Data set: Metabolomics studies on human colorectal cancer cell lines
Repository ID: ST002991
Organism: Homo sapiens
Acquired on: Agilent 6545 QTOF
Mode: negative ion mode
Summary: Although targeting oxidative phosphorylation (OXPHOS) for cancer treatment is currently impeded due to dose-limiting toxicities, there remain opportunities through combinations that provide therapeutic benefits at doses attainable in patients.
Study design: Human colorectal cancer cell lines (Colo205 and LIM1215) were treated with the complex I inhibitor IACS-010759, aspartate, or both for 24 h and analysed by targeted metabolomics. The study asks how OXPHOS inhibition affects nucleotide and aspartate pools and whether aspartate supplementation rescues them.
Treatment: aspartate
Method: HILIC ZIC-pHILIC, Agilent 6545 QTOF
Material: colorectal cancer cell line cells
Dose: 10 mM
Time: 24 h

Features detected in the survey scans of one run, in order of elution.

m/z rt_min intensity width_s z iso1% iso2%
614.838 28.74 8.2e3 4 1 50 43
441.893 28.74 8.2e3 5 - - -
681.791 28.74 7.9e3 4 - - -
726.795 28.74 7.8e3 5 1 58 44
718.810 28.74 7.7e3 4 1 45 47
856.754 28.74 7.4e3 3 1 68 47
796.787 28.74 7.3e3 4 1 61 -
803.775 28.74 6.9e3 3 - - -
432.884 28.74 6.7e3 4 - - -
744.801 28.74 6.5e3 4 1 55 45
881.751 28.74 6.3e3 3 - - -
637.786 28.74 6.2e3 3 - - -
380.925 28.74 6.1e3 4 - - -
698.802 28.74 5.7e3 3 - - -
257.942 28.74 5.7e3 7 - - -
751.786 28.74 5.3e3 4 - - -
691.819 28.74 5.2e3 3 - - -
516.854 28.74 5.0e3 3 - - -
725.798 28.74 4.8e3 4 - - -
830.763 28.74 4.8e3 3 - - -
960.726 28.74 4.8e3 3 1 78 -
855.756 28.74 4.6e3 3 - - -
874.764 28.74 4.6e3 3 1 81 -
613.839 28.74 4.5e3 3 - - -
665.827 28.74 4.5e3 4 - - -
717.808 28.74 4.3e3 3 - - -
569.835 28.74 4.2e3 4 - - -
559.808 28.74 4.1e3 3 - - -
822.779 28.74 4.0e3 3 - - -
838.744 28.74 3.9e3 3 - - -
275.881 28.74 3.9e3 5 - - -
516.798 28.74 3.9e3 3 - - -
605.811 28.74 3.9e3 4 - - -
132.938 28.74 3.7e3 8 - - -
576.822 28.74 3.7e3 3 - - -
197.975 28.74 3.6e3 11 - - -
620.826 28.74 3.6e3 3 - - -
379.930 28.74 3.6e3 6 - - -
769.795 28.74 3.6e3 3 - - -
810.843 28.74 3.5e3 4 - - -
